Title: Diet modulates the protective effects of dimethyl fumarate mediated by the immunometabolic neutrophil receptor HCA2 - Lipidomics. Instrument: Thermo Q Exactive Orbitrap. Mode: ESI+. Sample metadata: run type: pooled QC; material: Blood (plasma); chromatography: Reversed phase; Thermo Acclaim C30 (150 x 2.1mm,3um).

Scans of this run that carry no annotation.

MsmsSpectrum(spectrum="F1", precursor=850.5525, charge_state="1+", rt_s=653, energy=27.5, mz=[86.097, 91.948, 91.955, 146.982, 162.957, 184.075, 577.519, 599.505, 723.498, 782.565], intensity=[33, 28, 27, 100, 11, 8, 21, 55, 35, 23])

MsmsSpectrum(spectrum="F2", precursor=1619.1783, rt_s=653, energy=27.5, mz=[146.982, 184.074, 198.089, 599.503, 600.510, 625.519, 626.522, 649.519, 650.524, 651.524, 749.519, 750.518, 773.511, 774.517, 808.584, 809.584, 832.586, 833.593], intensity=[55, 100, 10, 8, 7, 26, 15, 85, 56, 14, 13, 8, 29, 22, 12, 10, 21, 17])

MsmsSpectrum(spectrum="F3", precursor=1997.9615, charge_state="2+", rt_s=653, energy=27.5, mz=[577.523, 599.502, 600.504, 632.377, 649.519, 650.524, 655.497, 723.498, 724.506, 773.511, 774.517, 782.570, 783.575, 832.586, 833.591, 970.617, 1593.159, 1779.889], intensity=[14, 42, 12, 6, 100, 37, 6, 25, 10, 66, 20, 59, 19, 98, 41, 7, 8, 7])

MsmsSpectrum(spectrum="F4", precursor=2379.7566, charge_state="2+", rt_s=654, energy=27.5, mz=[649.523, 650.520, 723.491, 773.511, 774.517, 782.571, 783.574, 832.589, 833.590, 4610.010], intensity=[88, 52, 30, 41, 33, 67, 33, 100, 71, 39])

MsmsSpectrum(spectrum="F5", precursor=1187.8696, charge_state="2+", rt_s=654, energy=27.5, mz=[244.787, 314.780, 357.146, 432.615, 449.874, 577.522, 599.505, 649.520, 650.533, 723.493, 773.510, 782.573, 783.569, 832.590, 833.604, 1079.579], intensity=[15, 15, 14, 20, 18, 26, 84, 100, 25, 81, 37, 92, 46, 50, 25, 22])

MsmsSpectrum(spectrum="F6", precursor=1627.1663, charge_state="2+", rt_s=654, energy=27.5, mz=[239.364, 241.208, 247.092, 577.513, 599.507, 649.513, 650.525, 723.497, 773.515, 774.516, 775.527, 782.571, 783.574, 832.589, 833.588, 849.207], intensity=[11, 11, 12, 14, 32, 100, 57, 19, 45, 45, 18, 41, 16, 90, 51, 17])

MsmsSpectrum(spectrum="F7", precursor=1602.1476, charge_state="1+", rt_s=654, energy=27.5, mz=[123.614, 145.761, 155.530, 184.074, 196.337, 242.043, 254.469, 461.209, 662.810], intensity=[5, 4, 4, 100, 6, 7, 8, 7, 8])

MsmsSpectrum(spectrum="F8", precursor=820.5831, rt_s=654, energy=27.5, mz=[86.097, 184.074], intensity=[5, 100])

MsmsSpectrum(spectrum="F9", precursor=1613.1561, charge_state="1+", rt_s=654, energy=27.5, mz=[130.456, 167.494, 177.735, 184.074, 191.245, 192.232, 193.132, 214.763, 234.222, 243.422, 298.944, 392.984, 523.226, 649.520], intensity=[9, 10, 9, 100, 9, 9, 9, 12, 10, 13, 12, 13, 15, 18])

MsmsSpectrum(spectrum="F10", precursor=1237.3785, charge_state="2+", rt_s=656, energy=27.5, mz=[198.090, 341.305, 489.239, 627.538, 628.540, 649.519, 650.523, 773.512, 774.515, 832.586, 833.588], intensity=[3, 4, 4, 8, 2, 100, 27, 45, 14, 46, 14])

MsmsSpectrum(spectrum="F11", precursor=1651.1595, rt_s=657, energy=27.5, mz=[116.694, 122.014, 129.512, 146.982, 170.827, 184.074, 205.360, 209.785, 599.502, 627.534, 649.520, 650.522, 746.610, 773.515, 832.589], intensity=[6, 6, 6, 27, 6, 21, 8, 9, 14, 13, 100, 17, 13, 40, 33])

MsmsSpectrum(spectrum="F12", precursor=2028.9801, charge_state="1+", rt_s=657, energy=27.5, mz=[141.962, 145.293, 146.982, 158.960, 184.074, 212.177, 248.961, 252.104, 265.699, 275.214, 519.647, 649.520, 650.522, 773.518, 1190.543, 1467.103, 1745.003, 1909.182], intensity=[7, 7, 25, 7, 100, 8, 10, 9, 11, 10, 12, 52, 28, 21, 14, 14, 13, 15])
